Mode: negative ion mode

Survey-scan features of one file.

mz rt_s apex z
741.019 95 6.9e1 1
161.990 95 5.4e1 -
439.988 95 1.3e1 -
454.959 95 1.2e1 -
278.077 95 1.1e1 -
103.922 96 1.4e1 -
152.900 96 4.1e1 -
540.912 96 2.8e1 -
133.051 96 2.1e1 -
195.981 96 1.7e1 -
867.975 96 1.5e1 -
209.901 96 1.5e1 -
1136.040 96 1.2e1 -
122.899 96 1.1e1 -
410.942 97 3.2e1 -
743.035 97 1.4e1 -
1171.184 97 5.1e0 -
508.916 97 2.3e1 -
812.169 97 9.1e0 -
780.964 97 7.1e0 -
458.954 98 3.1e1 -
893.172 98 8.2e0 -
358.713 98 2.7e1 -
247.846 98 1.7e1 -
184.873 98 1.6e1 -
506.930 98 1.5e1 -
620.048 98 7.1e0 -
508.906 99 3.2e1 -
330.984 99 2.6e1 -
452.955 99 2.0e1 -
1154.027 99 1.7e1 -
772.976 99 5.3e1 -
661.072 99 3.1e1 -
241.004 99 2.7e1 -
566.070 99 1.2e1 -
430.949 100 1.1e1 -
836.989 100 1.1e1 -
227.025 100 3.1e1 -
226.881 100 1.9e1 -
210.907 100 1.2e1 -
920.867 100 1.1e1 1
346.924 100 9.5e0 -
343.908 100 7.3e0 -
116.020 101 4.7e1 -
1114.066 101 3.5e1 -
692.017 101 2.5e1 -
529.965 101 2.2e1 -
248.853 101 5.8e1 -
610.913 101 2.1e1 -
1137.017 101 1.2e1 -
428.956 102 6.2e1 -
718.063 102 4.5e1 -
867.947 102 3.9e1 1
195.038 102 3.6e1 -
891.173 102 3.2e1 -
807.934 102 3.1e1 -
227.030 102 2.8e1 -
509.924 102 1.8e1 -
485.914 102 1.6e1 -
319.902 102 9.8e0 -
360.537 102 2.9e1 -
607.923 102 2.8e1 -
458.946 102 2.7e1 -
1136.028 102 2.6e1 -
773.974 102 2.6e1 -
168.895 102 1.7e1 -
415.947 102 1.0e1 -
740.039 103 4.2e1 -
637.106 103 3.2e1 -
528.953 103 2.8e1 -
493.949 103 2.1e1 -
849.944 103 1.3e1 -
101.030 103 7.1e0 -
501.913 103 6.1e0 -
457.947 104 3.2e1 -
661.064 104 2.2e1 -
498.005 104 2.1e1 -
247.845 104 1.5e1 -
222.904 104 1.0e1 -
811.172 104 4.3e1 -
145.056 104 1.3e1 -
126.951 104 9.1e0 -
152.899 105 2.8e1 -
358.224 105 2.1e1 -
412.960 105 1.3e1 -
101.025 105 8.1e0 -
1075.323 107 5.2e1 1
452.141 107 4.9e1 -
631.178 107 3.7e1 -
434.143 108 1.2e1 -
210.090 108 5.2e0 -
162.902 109 1.1e1 -
446.048 109 5.1e0 -
331.122 110 4.1e1 -
689.174 110 7.1e0 -
121.000 110 4.6e1 -
1045.323 110 3.1e1 1
429.043 110 3.0e1 -
146.944 110 7.1e0 -
565.059 111 3.1e1 -
